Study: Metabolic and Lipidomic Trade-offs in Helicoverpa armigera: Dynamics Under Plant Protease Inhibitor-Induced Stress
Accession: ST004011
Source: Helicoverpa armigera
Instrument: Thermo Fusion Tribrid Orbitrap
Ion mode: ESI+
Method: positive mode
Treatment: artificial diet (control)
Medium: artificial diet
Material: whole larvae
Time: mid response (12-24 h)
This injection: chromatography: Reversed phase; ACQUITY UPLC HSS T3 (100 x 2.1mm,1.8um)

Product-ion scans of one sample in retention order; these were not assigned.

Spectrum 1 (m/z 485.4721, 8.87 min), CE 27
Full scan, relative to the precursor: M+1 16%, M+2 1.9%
200.1996 0.12 / 201.2031 0.08 / 228.2307 0.05 / 229.2342 0.04 / 255.2302 0.04 / 256.2338 0.04 / 256.2617 0.05 / 257.2652 0.06 / 283.2613 0.04 / 284.2647 0.05 / 311.2924 0.06 / 312.2958 0.12 / 485.4728 1.00

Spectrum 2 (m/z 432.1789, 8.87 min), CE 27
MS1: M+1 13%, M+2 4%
432.1099 0.01 / 432.1235 0.01 / 432.1791 1.00 / 432.2345 0.01 / 432.2487 0.01

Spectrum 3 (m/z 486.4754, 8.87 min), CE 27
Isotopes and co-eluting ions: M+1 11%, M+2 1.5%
200.1996 0.08 / 201.2031 0.09 / 202.2063 0.03 / 228.2308 0.03 / 229.2343 0.05 / 256.2337 0.04 / 256.2617 0.03 / 257.2651 0.06 / 258.2686 0.03 / 284.2646 0.04 / 285.2677 0.03 / 312.2958 0.07 / 313.2988 0.08 / 486.4757 1.00

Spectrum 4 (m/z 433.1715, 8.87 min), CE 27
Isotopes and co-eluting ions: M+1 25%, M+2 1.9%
167.0693 0.01 / 433.1767 1.00

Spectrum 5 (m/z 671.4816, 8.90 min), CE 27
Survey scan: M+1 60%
184.0722 0.05 / 250.3072 0.01 / 319.2209 0.01 / 335.2169 0.15 / 335.2387 0.01 / 337.2717 0.01 / 338.2745 0.01 / 357.1985 0.01 / 391.2430 0.08 / 559.3566 0.01 / 613.4389 0.01 / 618.5056 0.01 / 671.4814 1.00

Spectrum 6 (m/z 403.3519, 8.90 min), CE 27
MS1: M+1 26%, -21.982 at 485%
403.3517 1.00

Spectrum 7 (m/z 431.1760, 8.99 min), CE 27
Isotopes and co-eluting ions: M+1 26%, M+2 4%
431.1063 0.01 / 431.1758 1.00 / 431.2463 0.01

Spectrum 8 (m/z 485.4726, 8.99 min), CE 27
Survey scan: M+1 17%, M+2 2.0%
133.1003 0.01 / 200.1995 0.09 / 201.2030 0.06 / 228.2306 0.08 / 229.2340 0.06 / 255.2301 0.05 / 256.2336 0.05 / 256.2616 0.06 / 257.2651 0.07 / 283.2611 0.04 / 284.2645 0.06 / 311.2923 0.04 / 312.2956 0.08 / 485.4724 1.00

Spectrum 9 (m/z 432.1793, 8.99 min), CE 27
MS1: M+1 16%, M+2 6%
432.1097 0.01 / 432.1234 0.01 / 432.1789 1.00 / 432.2484 0.01

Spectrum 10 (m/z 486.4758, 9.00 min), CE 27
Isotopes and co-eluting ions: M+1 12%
200.1994 0.05 / 201.2030 0.07 / 228.2305 0.04 / 229.2341 0.06 / 256.2336 0.05 / 256.2613 0.03 / 257.2365 0.03 / 257.2649 0.06 / 258.2684 0.03 / 284.2644 0.06 / 285.2677 0.04 / 312.2956 0.06 / 313.2990 0.05 / 486.4755 1.00

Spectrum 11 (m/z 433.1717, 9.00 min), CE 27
167.0690 0.01 / 173.5026 0.02 / 365.1030 0.01 / 433.1767 1.00

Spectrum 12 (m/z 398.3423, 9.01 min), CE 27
81.0695 0.02 / 83.0851 0.02 / 85.1007 0.02 / 95.0851 0.05 / 97.1007 0.03 / 109.1006 0.03 / 111.1163 0.02 / 113.0956 0.02 / 123.1161 0.02 / 127.1109 0.01 / 345.3481 0.02 / 381.3701 1.00 / 382.3108 0.06 / 398.3422 0.51

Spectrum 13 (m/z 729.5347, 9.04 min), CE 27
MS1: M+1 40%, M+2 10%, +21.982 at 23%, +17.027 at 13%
81.0581 0.04 / 169.0572 0.02 / 184.0721 0.05 / 227.2253 0.01 / 427.2547 0.01 / 429.2698 0.05 / 447.2805 0.09 / 449.2353 0.07 / 492.7422 0.01 / 582.4813 0.03 / 583.4603 0.01 / 711.5248 0.02 / 712.5067 0.05 / 729.5283 1.00

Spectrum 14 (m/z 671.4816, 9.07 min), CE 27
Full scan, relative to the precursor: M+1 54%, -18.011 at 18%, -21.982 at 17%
95.0848 0.02 / 148.8249 0.02 / 148.8349 0.02 / 148.8445 0.03 / 148.8543 0.02 / 184.0721 0.08 / 333.2016 0.06 / 335.2169 0.13 / 357.1973 0.02 / 389.2275 0.03 / 391.2422 0.06 / 613.4368 0.03 / 618.5151 0.02 / 671.4819 1.00

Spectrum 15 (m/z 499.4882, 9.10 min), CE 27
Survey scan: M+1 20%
158.9632 0.03 / 226.9501 0.03 / 242.2462 0.07 / 243.2495 0.06 / 256.2332 0.02 / 256.2617 0.10 / 257.2652 0.12 / 269.2455 0.07 / 270.2490 0.08 / 270.2768 0.02 / 271.2813 0.02 / 283.2616 0.05 / 284.2652 0.06 / 499.4881 1.00

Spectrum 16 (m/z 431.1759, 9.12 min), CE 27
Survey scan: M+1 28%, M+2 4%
90.9762 0.01 / 158.9631 0.01 / 431.1758 1.00

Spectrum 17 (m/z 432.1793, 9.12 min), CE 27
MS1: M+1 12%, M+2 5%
432.1102 0.01 / 432.1789 1.00 / 432.2484 0.01

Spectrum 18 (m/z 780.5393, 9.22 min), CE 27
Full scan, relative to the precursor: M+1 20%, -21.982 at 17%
86.0960 0.04 / 124.9991 0.02 / 184.0721 1.00 / 185.0756 0.24 / 186.0764 0.08 / 639.4915 0.04 / 780.5408 0.02

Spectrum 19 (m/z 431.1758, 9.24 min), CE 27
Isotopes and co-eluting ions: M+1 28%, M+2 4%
90.9763 0.01 / 158.9631 0.02 / 226.9499 0.01 / 431.1758 1.00

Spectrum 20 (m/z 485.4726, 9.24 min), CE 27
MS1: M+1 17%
133.1005 0.04 / 200.1996 0.09 / 201.2030 0.05 / 228.2307 0.06 / 229.2341 0.06 / 255.2302 0.06 / 256.2336 0.06 / 256.2617 0.07 / 257.2652 0.08 / 283.2613 0.04 / 284.2646 0.07 / 311.2926 0.05 / 312.2957 0.08 / 485.4725 1.00

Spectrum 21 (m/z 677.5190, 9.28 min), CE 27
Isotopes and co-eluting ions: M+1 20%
129.0650 0.01 / 130.0491 0.01 / 147.0756 0.01 / 184.0720 0.03 / 337.2328 0.06 / 338.2360 0.08 / 339.2377 0.05 / 340.2515 0.01 / 341.2540 0.01 / 393.2587 0.01 / 394.2627 0.02 / 395.2652 0.01 / 407.1751 0.01 / 677.5194 1.00

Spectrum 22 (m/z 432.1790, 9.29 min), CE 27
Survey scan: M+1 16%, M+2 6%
89.0590 0.01 / 90.9760 0.01 / 133.0851 0.01 / 432.1789 1.00

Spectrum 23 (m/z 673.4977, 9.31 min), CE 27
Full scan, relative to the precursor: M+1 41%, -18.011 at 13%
86.0958 0.01 / 89.0592 0.01 / 133.0850 0.01 / 184.0721 0.22 / 335.2170 0.11 / 337.2325 0.08 / 339.2866 0.01 / 391.2424 0.03 / 393.2584 0.03 / 533.3763 0.01 / 673.4967 1.00

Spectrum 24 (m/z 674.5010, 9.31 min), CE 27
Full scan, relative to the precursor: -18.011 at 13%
133.0850 0.01 / 184.0720 0.25 / 185.0759 0.03 / 335.2168 0.06 / 336.2206 0.04 / 337.2326 0.03 / 338.2359 0.03 / 339.2870 0.01 / 391.2427 0.02 / 392.2453 0.02 / 393.2579 0.01 / 394.2618 0.02 / 406.0789 0.01 / 674.5001 1.00

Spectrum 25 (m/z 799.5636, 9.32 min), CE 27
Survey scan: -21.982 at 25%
86.0958 0.03 / 104.1063 0.02 / 124.9989 0.02 / 184.0721 1.00 / 185.0755 0.13 / 406.9910 0.01 / 451.2507 0.03 / 616.4936 0.02 / 731.4899 0.12 / 799.5631 0.04

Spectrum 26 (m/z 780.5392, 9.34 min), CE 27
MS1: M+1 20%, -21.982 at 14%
86.0960 0.04 / 124.9992 0.02 / 184.0721 1.00 / 185.0756 0.22 / 186.0764 0.08 / 639.4916 0.05 / 780.5397 0.01

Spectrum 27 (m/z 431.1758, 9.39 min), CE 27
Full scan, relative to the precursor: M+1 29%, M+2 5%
90.9762 0.02 / 158.9630 0.04 / 167.0688 0.01 / 226.9498 0.02 / 431.1756 1.00

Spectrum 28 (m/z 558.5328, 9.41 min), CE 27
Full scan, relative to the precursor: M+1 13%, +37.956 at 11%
95.0850 0.01 / 226.9500 0.01 / 283.2608 0.05 / 284.2644 0.09 / 285.2674 0.06 / 300.2876 0.05 / 301.2910 0.11 / 302.2941 0.07 / 329.3217 0.01 / 330.3252 0.01 / 496.4965 0.02 / 558.5325 1.00

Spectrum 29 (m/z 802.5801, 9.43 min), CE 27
86.0960 0.03 / 124.9991 0.02 / 184.0721 1.00 / 185.0756 0.11 / 186.0765 0.04 / 802.5865 0.02

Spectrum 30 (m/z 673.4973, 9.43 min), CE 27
86.0960 0.02 / 124.9991 0.01 / 184.0721 1.00 / 335.2170 0.02 / 673.4969 0.12

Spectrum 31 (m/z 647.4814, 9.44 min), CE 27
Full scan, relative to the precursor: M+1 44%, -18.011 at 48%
184.0721 0.05 / 313.2715 0.01 / 335.1938 0.01 / 335.2170 0.13 / 391.2428 0.08 / 535.3587 0.01 / 647.4813 1.00

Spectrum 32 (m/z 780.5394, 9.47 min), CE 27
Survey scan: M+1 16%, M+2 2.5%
86.0960 0.03 / 124.9990 0.02 / 184.0721 1.00 / 185.0757 0.19 / 186.0765 0.07 / 597.4814 0.01 / 639.4932 0.05

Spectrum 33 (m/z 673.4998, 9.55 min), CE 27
86.0960 0.02 / 124.9991 0.01 / 184.0721 1.00 / 335.2170 0.02 / 673.4971 0.15

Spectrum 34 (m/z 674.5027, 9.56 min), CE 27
86.0960 0.02 / 124.9990 0.01 / 184.0721 1.00 / 185.0756 0.15 / 335.2169 0.01 / 336.2202 0.01 / 674.5005 0.18

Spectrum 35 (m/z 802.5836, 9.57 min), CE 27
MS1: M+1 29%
86.0960 0.03 / 124.9991 0.02 / 184.0721 1.00 / 185.0756 0.10 / 186.0764 0.04 / 734.5097 0.02 / 802.5825 0.02

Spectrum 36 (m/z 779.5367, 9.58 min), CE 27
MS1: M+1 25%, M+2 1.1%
86.0959 0.03 / 124.9990 0.02 / 184.0721 1.00 / 185.0756 0.12 / 779.5425 0.01

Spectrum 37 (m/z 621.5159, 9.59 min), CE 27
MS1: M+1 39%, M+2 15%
80.0537 0.03 / 81.0692 0.03 / 89.0589 0.06 / 95.0848 0.03 / 133.0846 0.06 / 279.2298 0.06 / 280.2334 0.03 / 325.2086 0.09 / 339.1879 0.07 / 341.2038 1.00 / 408.2756 0.03 / 480.4735 0.05 / 583.4286 0.02 / 603.4309 0.06

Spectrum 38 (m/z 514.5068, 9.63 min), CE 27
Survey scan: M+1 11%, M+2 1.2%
255.2304 0.01 / 256.2351 0.02 / 256.2621 0.09 / 257.2369 0.01 / 257.2654 0.14 / 258.2685 0.07 / 275.2758 0.01 / 283.2615 0.05 / 284.2650 0.12 / 284.2909 0.01 / 285.2679 0.08 / 285.2953 0.02 / 286.2997 0.01 / 514.5076 1.00

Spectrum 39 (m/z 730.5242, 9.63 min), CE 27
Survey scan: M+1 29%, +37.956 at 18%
86.0958 0.03 / 124.9990 0.01 / 156.1122 0.01 / 184.0721 1.00 / 185.0756 0.26 / 186.0765 0.09 / 730.5199 0.03

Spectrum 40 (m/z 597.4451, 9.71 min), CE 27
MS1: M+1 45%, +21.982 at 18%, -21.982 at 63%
95.0848 0.02 / 109.1006 0.01 / 167.0668 0.01 / 277.2147 0.01 / 279.2311 0.03 / 280.2331 0.03 / 281.2363 0.01 / 299.1962 0.02 / 303.2265 0.03 / 315.1907 0.08 / 317.2064 1.00 / 319.2221 0.17 / 497.3580 0.02 / 597.4447 0.91

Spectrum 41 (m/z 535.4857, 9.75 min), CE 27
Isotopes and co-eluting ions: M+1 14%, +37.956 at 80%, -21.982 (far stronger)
81.0695 0.01 / 95.0851 0.01 / 97.1005 0.01 / 107.0849 0.01 / 109.1008 0.01 / 228.2304 0.01 / 229.2348 0.01 / 256.2617 0.33 / 257.2650 0.31 / 284.2920 0.02 / 285.2960 0.02 / 313.6724 0.01 / 351.3161 0.01 / 535.4854 1.00

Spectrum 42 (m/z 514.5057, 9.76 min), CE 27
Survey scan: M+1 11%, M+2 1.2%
228.2307 0.01 / 229.2343 0.01 / 256.2341 0.01 / 256.2619 0.09 / 257.2653 0.14 / 258.2684 0.07 / 283.2614 0.05 / 284.2647 0.11 / 285.2677 0.08 / 285.2941 0.01 / 312.2959 0.01 / 313.2989 0.01 / 514.5073 1.00

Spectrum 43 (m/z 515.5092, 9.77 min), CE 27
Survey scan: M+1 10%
229.2341 0.01 / 234.2201 0.01 / 256.2618 0.05 / 257.2652 0.11 / 258.2683 0.10 / 259.2713 0.04 / 283.2612 0.02 / 284.2646 0.07 / 285.2675 0.09 / 286.2704 0.05 / 286.2974 0.01 / 312.2954 0.01 / 313.2989 0.01 / 515.5098 1.00

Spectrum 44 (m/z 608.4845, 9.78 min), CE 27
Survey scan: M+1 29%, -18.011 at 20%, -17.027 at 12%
81.0694 0.02 / 95.0849 0.03 / 149.0587 0.02 / 163.1107 0.26 / 184.0721 0.31 / 219.1728 0.18 / 223.0950 0.08 / 279.1572 0.14 / 279.2297 0.03 / 313.2714 0.56 / 355.2818 0.25 / 461.3233 0.47 / 517.3853 1.00 / 573.4458 0.05

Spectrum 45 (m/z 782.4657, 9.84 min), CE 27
86.0961 0.03 / 124.9993 0.02 / 184.0725 1.00 / 185.0751 0.25 / 186.0764 0.09

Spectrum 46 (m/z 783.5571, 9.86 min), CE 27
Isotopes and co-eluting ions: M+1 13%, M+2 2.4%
86.0960 0.04 / 87.0994 0.01 / 124.9991 0.02 / 184.0722 1.00 / 185.0755 0.33 / 186.0764 0.23 / 187.0797 0.03 / 783.5604 0.02

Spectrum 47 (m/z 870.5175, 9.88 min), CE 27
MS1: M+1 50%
86.0959 0.09 / 146.9808 0.35 / 184.0717 0.02 / 463.2173 0.02 / 597.4836 0.14 / 599.5007 0.01 / 619.4655 1.00 / 743.4573 0.44 / 802.5303 0.44 / 802.6172 0.01

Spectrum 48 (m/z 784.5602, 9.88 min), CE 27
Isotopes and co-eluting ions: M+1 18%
86.0960 0.04 / 87.0993 0.01 / 124.9990 0.02 / 184.0721 1.00 / 185.0756 0.31 / 186.0764 0.30 / 187.0799 0.06 / 599.4994 0.14 / 784.5624 0.02

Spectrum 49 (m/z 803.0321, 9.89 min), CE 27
81.0695 0.01 / 86.0960 0.16 / 95.0851 0.01 / 146.9809 0.57 / 184.0721 0.08 / 463.2189 0.03 / 465.2345 0.02 / 597.4842 0.18 / 598.4877 0.04 / 619.4658 1.00 / 620.4691 0.22 / 743.4577 0.23 / 744.4612 0.06

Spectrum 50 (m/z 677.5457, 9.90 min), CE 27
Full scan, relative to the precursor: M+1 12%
86.0960 0.03 / 124.9991 0.02 / 184.0722 1.00 / 185.0756 0.29 / 186.0764 0.13

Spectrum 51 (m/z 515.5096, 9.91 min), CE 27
229.2337 0.02 / 230.2375 0.01 / 256.2616 0.05 / 257.2651 0.10 / 258.2681 0.09 / 259.2712 0.03 / 283.2613 0.02 / 284.2643 0.07 / 285.2675 0.08 / 286.2703 0.05 / 312.2957 0.01 / 313.2986 0.02 / 314.3007 0.01 / 515.5097 1.00

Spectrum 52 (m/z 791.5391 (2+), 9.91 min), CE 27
86.0960 0.05 / 124.9992 0.01 / 146.9808 0.10 / 184.0721 1.00 / 185.0753 0.02 / 597.4840 0.04 / 619.4653 0.33 / 620.4689 0.05 / 743.4572 0.18 / 744.4609 0.03 / 780.5485 0.11 / 781.5510 0.02 / 802.5306 0.22 / 803.5338 0.05

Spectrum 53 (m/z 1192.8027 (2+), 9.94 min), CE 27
86.0959 0.12 / 89.1685 0.02 / 146.9807 0.25 / 173.4970 0.05 / 597.4844 0.11 / 598.4853 0.02 / 619.4654 0.90 / 620.4678 0.27 / 743.4573 0.64 / 744.4604 0.20 / 802.5302 1.00 / 802.6167 0.02 / 803.5336 0.33 / 804.5359 0.04

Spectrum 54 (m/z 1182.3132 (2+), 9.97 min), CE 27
86.0960 0.08 / 146.9807 0.14 / 173.4957 0.07 / 173.5053 0.05 / 184.0720 1.00 / 185.0756 0.05 / 619.4656 0.44 / 620.4678 0.18 / 743.4570 0.28 / 744.4601 0.15 / 780.5488 0.15 / 781.5511 0.07 / 802.5299 0.51 / 803.5336 0.23

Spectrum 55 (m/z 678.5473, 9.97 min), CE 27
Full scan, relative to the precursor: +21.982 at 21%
86.0960 0.03 / 124.9989 0.01 / 129.0652 0.02 / 130.0492 0.02 / 147.0753 0.01 / 184.0720 1.00 / 185.0756 0.23 / 186.0764 0.19 / 187.0797 0.03

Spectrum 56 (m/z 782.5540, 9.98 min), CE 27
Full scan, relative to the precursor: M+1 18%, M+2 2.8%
86.0960 0.04 / 124.9991 0.02 / 184.0722 1.00 / 185.0755 0.23 / 186.0763 0.09 / 782.5574 0.01

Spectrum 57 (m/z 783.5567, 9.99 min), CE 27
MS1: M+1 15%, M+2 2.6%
86.0960 0.04 / 87.0993 0.01 / 124.9991 0.02 / 184.0721 1.00 / 185.0756 0.32 / 186.0764 0.23 / 187.0799 0.03 / 783.5609 0.02

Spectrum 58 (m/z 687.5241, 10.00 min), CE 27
86.0960 0.02 / 124.9992 0.01 / 130.0491 0.01 / 184.0721 1.00 / 405.2695 0.02 / 687.5233 0.13

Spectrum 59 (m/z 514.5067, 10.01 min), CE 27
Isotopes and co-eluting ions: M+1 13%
228.2306 0.02 / 229.2339 0.03 / 230.2368 0.01 / 256.2616 0.08 / 257.2650 0.13 / 258.2681 0.06 / 283.2611 0.04 / 284.2645 0.10 / 285.2675 0.06 / 285.2939 0.01 / 311.2925 0.01 / 312.2957 0.02 / 313.2987 0.02 / 514.5067 1.00

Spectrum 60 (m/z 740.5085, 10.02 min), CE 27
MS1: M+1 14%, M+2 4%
81.0695 0.05 / 93.0694 0.04 / 95.0851 0.06 / 96.0884 0.02 / 107.0849 0.02 / 109.1006 0.03 / 121.1005 0.04 / 123.1161 0.03 / 135.1161 0.02 / 184.0721 0.09 / 264.2384 0.02 / 597.4836 0.09 / 598.4875 0.13 / 599.4905 1.00

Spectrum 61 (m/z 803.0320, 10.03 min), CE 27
81.0694 0.01 / 86.0960 0.16 / 146.9808 0.58 / 184.0721 0.23 / 463.2187 0.03 / 465.2344 0.02 / 597.4839 0.18 / 598.4875 0.04 / 619.4656 1.00 / 620.4690 0.22 / 743.4574 0.23 / 744.4609 0.06

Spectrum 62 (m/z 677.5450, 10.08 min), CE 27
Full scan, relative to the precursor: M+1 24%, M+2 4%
84.0439 0.01 / 86.0960 0.02 / 124.9991 0.01 / 129.0651 0.08 / 130.0491 0.10 / 147.0755 0.08 / 184.0721 1.00 / 185.0756 0.30 / 186.0764 0.13 / 207.1924 0.01 / 261.2193 0.03 / 407.2875 0.01 / 518.4807 0.02

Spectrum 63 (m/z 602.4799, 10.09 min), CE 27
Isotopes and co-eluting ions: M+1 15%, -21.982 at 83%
137.0589 0.02 / 319.2218 0.04 / 320.2254 0.04 / 321.2377 0.01 / 322.2411 0.01 / 549.4831 0.01 / 602.4792 1.00

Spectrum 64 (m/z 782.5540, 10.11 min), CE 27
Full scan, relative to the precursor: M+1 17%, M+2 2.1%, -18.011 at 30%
86.0960 0.03 / 124.9991 0.02 / 184.0723 1.00 / 185.0755 0.23 / 186.0764 0.08 / 782.5581 0.01

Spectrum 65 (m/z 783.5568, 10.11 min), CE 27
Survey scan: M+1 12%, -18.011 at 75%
86.0960 0.04 / 87.0993 0.01 / 124.9991 0.02 / 184.0721 1.00 / 185.0756 0.31 / 186.0764 0.21 / 187.0799 0.03 / 783.5611 0.02

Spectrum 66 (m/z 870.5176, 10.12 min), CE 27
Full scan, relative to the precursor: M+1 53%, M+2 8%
86.0960 0.10 / 89.8952 0.01 / 146.9808 0.32 / 182.0652 0.01 / 184.0716 0.04 / 288.1518 0.01 / 478.6876 0.01 / 538.1185 0.01 / 573.4816 0.03 / 597.4841 0.13 / 619.4655 1.00 / 641.4871 0.01 / 743.4573 0.41 / 802.5303 0.39

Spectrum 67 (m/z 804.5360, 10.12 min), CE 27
86.0960 0.06 / 124.9990 0.02 / 146.9809 0.10 / 184.0721 1.00 / 185.0754 0.02 / 599.4908 0.03 / 619.4660 0.02 / 620.4683 0.04 / 621.4727 0.15 / 745.4656 0.04 / 804.5363 0.03

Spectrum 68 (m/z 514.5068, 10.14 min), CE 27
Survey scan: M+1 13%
228.2306 0.01 / 229.2342 0.02 / 230.2363 0.01 / 256.2617 0.08 / 257.2651 0.13 / 258.2682 0.07 / 275.2756 0.01 / 283.2612 0.04 / 284.2645 0.11 / 285.2675 0.07 / 285.2936 0.01 / 312.2958 0.01 / 313.2985 0.01 / 514.5067 1.00

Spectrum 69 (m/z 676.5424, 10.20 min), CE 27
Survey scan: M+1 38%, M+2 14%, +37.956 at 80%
86.0960 0.02 / 124.9991 0.01 / 184.0721 1.00 / 185.0755 0.16 / 206.1888 0.01 / 517.4772 0.02

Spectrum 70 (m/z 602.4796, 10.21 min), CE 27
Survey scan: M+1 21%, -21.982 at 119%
137.0590 0.01 / 319.2222 0.04 / 320.2256 0.04 / 321.2380 0.01 / 602.4792 1.00

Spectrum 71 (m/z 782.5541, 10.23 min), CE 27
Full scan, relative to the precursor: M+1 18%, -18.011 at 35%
86.0960 0.03 / 124.9991 0.02 / 184.0722 1.00 / 185.0755 0.20 / 186.0763 0.08 / 782.5587 0.01

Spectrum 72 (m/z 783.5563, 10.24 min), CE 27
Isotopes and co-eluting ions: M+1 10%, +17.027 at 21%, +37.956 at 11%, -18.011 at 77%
86.0960 0.04 / 124.9991 0.02 / 184.0721 1.00 / 185.0756 0.26 / 186.0764 0.15 / 187.0798 0.02 / 783.5635 0.01

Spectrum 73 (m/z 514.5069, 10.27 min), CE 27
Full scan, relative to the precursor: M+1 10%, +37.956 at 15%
228.2303 0.01 / 229.2340 0.02 / 230.2370 0.01 / 256.2341 0.01 / 256.2617 0.08 / 257.2650 0.14 / 258.2682 0.07 / 283.2611 0.05 / 284.2645 0.10 / 285.2675 0.07 / 285.2964 0.01 / 312.2952 0.01 / 313.2986 0.01 / 514.5065 1.00

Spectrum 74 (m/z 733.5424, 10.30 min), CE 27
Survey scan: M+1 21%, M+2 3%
86.0960 0.03 / 87.0994 0.01 / 124.9991 0.02 / 184.0721 1.00 / 185.0756 0.36 / 186.0764 0.27 / 187.0800 0.03 / 597.4431 0.02 / 621.4800 0.02 / 733.5520 0.02

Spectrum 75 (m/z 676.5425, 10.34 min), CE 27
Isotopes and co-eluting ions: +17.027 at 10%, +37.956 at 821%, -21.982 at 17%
86.0960 0.02 / 124.9991 0.01 / 184.0721 1.00 / 185.0756 0.15

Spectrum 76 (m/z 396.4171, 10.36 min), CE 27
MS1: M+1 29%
228.2306 0.02 / 396.4172 1.00

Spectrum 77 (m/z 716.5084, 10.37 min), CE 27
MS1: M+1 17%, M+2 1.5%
81.0695 0.02 / 83.0851 0.01 / 93.0694 0.02 / 95.0850 0.04 / 109.1006 0.03 / 121.1005 0.03 / 123.1161 0.01 / 135.1161 0.02 / 184.0721 0.02 / 239.2354 0.02 / 240.2386 0.02 / 573.4843 0.09 / 574.4877 0.13 / 575.4906 1.00

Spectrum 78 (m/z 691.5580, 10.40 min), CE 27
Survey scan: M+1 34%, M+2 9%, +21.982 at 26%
83.0599 0.02 / 84.0439 0.05 / 86.0959 0.03 / 101.0704 0.02 / 129.0651 0.26 / 130.0491 0.35 / 147.0755 0.20 / 184.0721 1.00 / 185.0756 0.29 / 186.0764 0.13 / 245.2247 0.02 / 263.2351 0.05 / 392.2765 0.03 / 409.3033 0.07

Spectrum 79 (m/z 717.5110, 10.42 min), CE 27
81.0695 0.02 / 86.0960 0.02 / 93.0696 0.01 / 95.0851 0.03 / 96.0883 0.01 / 109.1005 0.02 / 121.1005 0.02 / 124.9989 0.01 / 135.1160 0.01 / 184.0721 1.00 / 240.2387 0.01 / 574.4875 0.15 / 575.4907 0.11 / 576.4938 0.57

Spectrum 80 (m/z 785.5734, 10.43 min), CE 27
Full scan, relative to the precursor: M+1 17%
86.0961 0.04 / 87.0995 0.01 / 124.9993 0.02 / 184.0726 1.00 / 185.0753 0.36 / 186.0764 0.25 / 187.0798 0.03 / 785.5746 0.02

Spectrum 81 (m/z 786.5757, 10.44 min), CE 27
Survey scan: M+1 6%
86.0960 0.04 / 87.0994 0.02 / 124.9991 0.02 / 184.0722 1.00 / 185.0757 0.41 / 186.0765 0.42 / 187.0798 0.09 / 188.0809 0.01 / 601.5152 0.13 / 786.5771 0.02

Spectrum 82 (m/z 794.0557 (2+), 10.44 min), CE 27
86.0960 0.06 / 146.9809 0.11 / 184.0721 1.00 / 185.0756 0.04 / 599.4997 0.04 / 600.5024 0.02 / 621.4814 0.28 / 622.4849 0.09 / 745.4732 0.17 / 746.4766 0.06 / 782.5647 0.10 / 783.5677 0.04 / 804.5463 0.19 / 805.5499 0.08

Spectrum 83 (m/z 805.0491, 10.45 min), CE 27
81.0695 0.01 / 86.0960 0.16 / 95.0851 0.01 / 146.9809 0.61 / 184.0722 0.04 / 263.2354 0.01 / 465.2347 0.06 / 502.3258 0.02 / 599.4996 0.20 / 600.5029 0.04 / 621.4814 1.00 / 622.4847 0.20 / 745.4733 0.26 / 746.4766 0.06

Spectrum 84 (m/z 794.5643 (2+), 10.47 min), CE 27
86.0960 0.06 / 146.9808 0.11 / 184.0721 1.00 / 185.0756 0.07 / 621.4814 0.19 / 622.4844 0.17 / 623.4877 0.03 / 745.4730 0.11 / 746.4766 0.10 / 782.5643 0.05 / 783.5675 0.06 / 804.5460 0.12 / 805.5496 0.15 / 806.5518 0.03

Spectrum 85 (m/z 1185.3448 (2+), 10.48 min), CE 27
86.0960 0.08 / 146.9808 0.10 / 173.4984 0.03 / 184.0721 1.00 / 185.0755 0.06 / 599.4994 0.04 / 621.4812 0.24 / 622.4843 0.14 / 745.4730 0.17 / 746.4760 0.11 / 782.5649 0.15 / 783.5677 0.10 / 804.5459 0.27 / 805.5496 0.19

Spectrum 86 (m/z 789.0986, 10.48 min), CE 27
184.0720 1.00 / 185.0757 0.34 / 186.0764 0.38 / 187.0796 0.16 / 188.0811 0.06 / 247.2825 0.03 / 311.2527 0.03 / 406.7435 0.05 / 406.7993 0.05 / 599.4999 0.10 / 600.5032 0.03 / 602.5166 0.16 / 603.5218 0.28 / 604.5250 0.06

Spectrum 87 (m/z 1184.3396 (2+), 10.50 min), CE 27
86.0960 0.07 / 124.9990 0.02 / 146.9808 0.10 / 173.5043 0.03 / 184.0721 1.00 / 599.4997 0.04 / 621.4811 0.30 / 622.4844 0.04 / 745.4730 0.25 / 746.4756 0.04 / 782.5643 0.23 / 783.5643 0.03 / 804.5461 0.39 / 805.5493 0.07

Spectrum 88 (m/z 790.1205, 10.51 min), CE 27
95.0849 0.11 / 133.0847 0.08 / 184.0720 0.68 / 186.0761 0.10 / 224.9328 0.07 / 257.8592 0.08 / 277.9356 0.07 / 352.0924 0.07 / 601.5144 1.00

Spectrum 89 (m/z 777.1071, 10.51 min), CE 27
109.8448 0.07 / 133.0846 0.07 / 184.0722 1.00 / 199.9065 0.07 / 201.0495 0.06 / 406.0638 0.07 / 406.4987 0.08 / 477.1034 0.07 / 506.6996 0.06 / 532.1851 0.06 / 555.2370 0.07 / 577.0734 0.07 / 656.6952 0.07 / 681.9332 0.07

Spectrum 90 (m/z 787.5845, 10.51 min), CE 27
81.0694 0.02 / 86.0959 0.05 / 87.0992 0.02 / 95.0850 0.03 / 124.9990 0.03 / 184.0721 1.00 / 185.0757 0.45 / 186.0764 0.59 / 187.0799 0.19 / 188.0809 0.05 / 265.2510 0.02 / 601.5149 0.05 / 602.5186 0.34 / 787.5782 0.03

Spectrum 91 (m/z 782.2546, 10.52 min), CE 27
86.0960 0.03 / 124.9991 0.02 / 184.0722 1.00
